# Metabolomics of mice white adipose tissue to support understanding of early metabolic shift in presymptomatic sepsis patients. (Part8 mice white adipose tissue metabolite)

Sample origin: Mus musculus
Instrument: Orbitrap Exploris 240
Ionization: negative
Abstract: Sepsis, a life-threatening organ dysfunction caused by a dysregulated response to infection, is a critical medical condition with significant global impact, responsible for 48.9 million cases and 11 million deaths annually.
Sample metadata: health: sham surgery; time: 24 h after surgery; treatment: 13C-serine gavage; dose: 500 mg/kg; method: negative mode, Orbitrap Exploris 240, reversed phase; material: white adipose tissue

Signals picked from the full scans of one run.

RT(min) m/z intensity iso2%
12.59 481.792 2.8e4 -
12.60 754.740 5.2e4 -
12.60 208.977 4.2e4 -
12.60 519.778 4.0e4 -
12.60 464.163 3.7e4 -
12.61 312.837 5.6e4 -
12.61 174.926 5.3e4 -
12.61 136.892 4.5e4 -
12.61 235.827 4.2e4 -
12.61 173.876 4.0e4 -
12.61 181.907 3.9e4 -
12.61 608.736 3.7e4 -
12.61 157.863 3.5e4 -
12.61 259.872 3.4e4 -
12.61 199.851 3.2e4 -
12.61 147.935 3.0e4 -
12.62 260.902 3.7e4 -
12.62 748.724 3.7e4 -
12.62 451.808 3.5e4 -
12.62 305.870 3.4e4 -
12.62 234.932 3.1e4 -
12.62 538.827 2.8e4 -
12.63 507.876 3.2e4 -
12.63 394.818 3.0e4 -
12.63 306.859 2.7e4 -
12.64 219.951 1.2e5 -
12.64 325.906 3.7e4 -
12.64 328.891 3.3e4 -
12.64 199.894 3.1e4 -
12.66 263.866 6.0e4 -
12.66 155.897 4.7e4 -
12.66 474.781 3.7e4 -
12.66 641.777 3.0e4 -
12.67 101.981 3.8e4 -
12.67 238.858 3.4e4 -
12.67 215.862 2.8e4 -
12.67 340.203 2.7e4 -
12.67 209.928 2.7e4 -
12.68 372.901 3.9e4 -
12.68 778.711 3.9e4 -
